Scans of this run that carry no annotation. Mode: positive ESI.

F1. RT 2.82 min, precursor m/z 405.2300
405.2241	100
86.0966	10
84.0813	10
387.2178	8
225.1227	5
70.0656	5
133.8814	5
384.2924	5
190.0193	5
389.2039	5

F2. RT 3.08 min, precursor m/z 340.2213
340.2214	100
310.2103	13
253.1883	8
91.9108	7
70.0654	7
189.2334	6
81.9384	6
115.8802	6

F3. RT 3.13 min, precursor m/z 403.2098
403.2086	100
86.0965	27
70.0655	14
129.1021	11
265.2315	9
88.1000	7
163.0764	7

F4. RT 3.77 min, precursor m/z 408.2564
408.2576	100
128.0532	21
55.0012	5
293.1582	4
59.9967	4

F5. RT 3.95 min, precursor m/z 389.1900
389.1851	100
353.2470	32
371.2578	20
195.9702	12
159.1164	11
80.9481	11
304.8563	9
62.9820	8

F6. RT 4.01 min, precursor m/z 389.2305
389.2326	100
371.2570	19
159.1168	10
107.0856	9
353.2481	9
147.1160	8
64.9777	8
371.1797	8
335.2371	8
95.0855	8

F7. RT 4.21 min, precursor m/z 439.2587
232.1221	100
371.2584	90
250.1322	32
275.1271	28
214.1120	22
389.2693	18
353.2490	13
372.2614	12
257.1170	6
130.0651	4

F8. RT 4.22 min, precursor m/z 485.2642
371.2583	100
232.1214	59
285.1117	58
275.1269	45
303.1228	40
389.2708	27
439.2629	12
71.0859	11
353.2501	11
257.1177	10

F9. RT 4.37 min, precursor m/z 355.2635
355.2581	100
159.1169	16
213.1640	15
81.0701	14
105.0699	13
145.1012	13
95.0856	11
133.1010	11
107.0857	11
135.1168	10

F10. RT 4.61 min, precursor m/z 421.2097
315.1674	100
421.2130	52
169.0359	7
316.1733	7

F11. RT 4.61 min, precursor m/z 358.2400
358.2425	100
135.1167	8
107.0856	6
161.1314	5
280.1624	4
67.0545	3

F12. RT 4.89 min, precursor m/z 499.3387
499.3412	100
84.1973	3
93.7286	3
54.5241	3
111.5671	3
72.6246	3
73.4841	3
81.5432	3
55.5943	3
64.6923	3

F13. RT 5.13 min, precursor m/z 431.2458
431.2466	100
413.2360	36
413.3066	14
80.9480	7
284.2792	7

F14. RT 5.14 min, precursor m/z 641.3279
224.0658	100
337.1497	57
212.0657	30
315.1670	14
349.1502	11
225.0697	7
338.1534	6
91.9113	2
472.1888	2
641.3234	2

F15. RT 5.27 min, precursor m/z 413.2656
413.2610	100
159.1175	12
107.0856	5
121.1005	4
147.1169	4
355.2644	4
395.2916	4
116.1512	4
105.0694	4
86.9398	3

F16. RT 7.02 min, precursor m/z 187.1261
187.1232	100
88.0215	52
122.9643	31
83.0858	6
97.0109	6

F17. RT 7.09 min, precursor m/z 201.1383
201.1379	100
186.9281	5

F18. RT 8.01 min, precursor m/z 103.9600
62.9294	100
58.0656	7
66.1766	1

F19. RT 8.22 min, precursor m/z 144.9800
121.9661	100
62.9294	19
103.9555	13
144.9820	3
122.9702	1

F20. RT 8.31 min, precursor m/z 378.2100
337.1818	100
355.1940	63
335.1667	45
333.1515	9
338.1849	7
184.8885	6
66.9180	6
224.0560	5
60.0110	4

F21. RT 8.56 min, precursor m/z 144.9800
121.9660	100
62.9294	19
103.9555	13
144.9821	5
122.9699	1

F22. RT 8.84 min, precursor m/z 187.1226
187.1222	100
88.0215	13
122.9645	11
83.0852	4
123.9637	2
118.0834	2

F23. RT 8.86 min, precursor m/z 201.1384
201.1383	100
200.1432	17
201.1147	3
200.2007	1

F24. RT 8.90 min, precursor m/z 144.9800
121.9661	100
62.9294	20
103.9555	14
144.9821	4
122.9704	1

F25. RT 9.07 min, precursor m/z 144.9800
121.9661	100
62.9294	19
103.9555	15
144.9822	4
122.9702	1

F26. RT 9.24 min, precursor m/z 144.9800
121.9661	100
62.9294	19
103.9555	13
144.9821	4

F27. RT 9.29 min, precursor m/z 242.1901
242.1914	100
186.1912	7
71.0638	7
104.1188	6
94.9931	6
68.9590	6

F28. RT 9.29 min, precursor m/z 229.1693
229.1696	100
123.9193	3
83.0655	2
81.9955	2
55.9118	2

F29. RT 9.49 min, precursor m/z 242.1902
242.1908	100
140.7233	10
186.9915	9
163.5130	9
85.4026	8
58.5958	7
72.5862	6
51.1772	6
52.5562	6

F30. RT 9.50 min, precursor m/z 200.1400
200.1431	100
74.0966	24
117.9594	8
186.1151	5
100.0751	4
135.9696	2
130.0517	2
104.1148	2
58.0107	2
65.0590	1

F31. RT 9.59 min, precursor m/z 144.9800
121.9661	100
62.9294	18
103.9555	13
144.9821	4
120.9648	4
122.9704	1

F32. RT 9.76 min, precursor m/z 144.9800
121.9661	100
62.9294	20
103.9555	13
120.9645	4
144.9823	4

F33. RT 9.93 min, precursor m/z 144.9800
121.9661	100
62.9295	18
103.9555	13
144.9824	4
120.9652	1

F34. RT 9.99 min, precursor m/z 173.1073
173.1067	100
107.1204	2
58.3809	2
82.5397	2
67.7394	1
54.1695	1

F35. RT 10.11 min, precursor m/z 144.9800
121.9661	100
62.9294	19
103.9555	14
144.9819	4

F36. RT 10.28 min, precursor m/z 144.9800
121.9661	100
62.9294	18
103.9555	11
144.9823	3
120.9649	1
122.9692	1

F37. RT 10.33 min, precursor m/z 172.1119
172.1118	100
89.0708	14
116.9719	7
72.0444	5

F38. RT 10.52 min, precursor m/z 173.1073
173.1068	100
106.8585	2

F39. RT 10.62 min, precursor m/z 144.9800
121.9660	100
62.9294	17
103.9554	14
144.9821	4

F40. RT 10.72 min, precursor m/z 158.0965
158.0965	100
90.9767	20
102.0914	5
117.9594	4
57.0703	4

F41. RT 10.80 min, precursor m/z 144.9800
121.9661	100
62.9294	21
103.9556	14
144.9823	4
122.9698	1

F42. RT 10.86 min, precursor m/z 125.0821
125.0822	100
83.0606	10
84.0558	10
107.0604	9
84.9456	3
102.9566	3
116.9718	3

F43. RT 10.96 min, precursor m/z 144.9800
121.9661	100
62.9295	19
103.9555	12
144.9819	4
122.9698	1

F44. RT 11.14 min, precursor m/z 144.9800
121.9661	100
62.9294	18
103.9555	12
144.9819	5

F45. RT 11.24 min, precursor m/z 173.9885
132.0811	100

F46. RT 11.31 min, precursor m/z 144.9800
121.9660	100
62.9294	20
103.9555	13
144.9818	4

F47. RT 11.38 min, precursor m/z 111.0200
70.0653	100
97.0094	33

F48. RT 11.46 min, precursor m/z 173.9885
132.0801	100
166.9548	84
71.0351	66

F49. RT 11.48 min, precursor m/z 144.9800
121.9661	100
62.9294	18
103.9555	12
144.9822	4
122.9695	1

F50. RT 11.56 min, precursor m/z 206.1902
115.9640	100
206.1902	77
133.9745	31
184.0014	15
165.9913	11
156.9907	4
164.1753	3
116.9711	3
51.8996	2

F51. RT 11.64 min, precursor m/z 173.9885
132.0812	100
136.9989	25
118.0663	23
64.0560	21

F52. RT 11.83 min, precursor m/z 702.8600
226.9514	100
90.9765	49
158.9639	43
362.9237	6
238.1623	5
71.9062	4
116.0458	4

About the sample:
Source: Rattus norvegicus
Mass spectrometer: Q Exactive
Extract: 50% MeOH
Method: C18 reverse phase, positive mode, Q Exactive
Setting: site NY
Material: cecum
Dataset: CMI - SEED - Cecum Metabolomics
Accession: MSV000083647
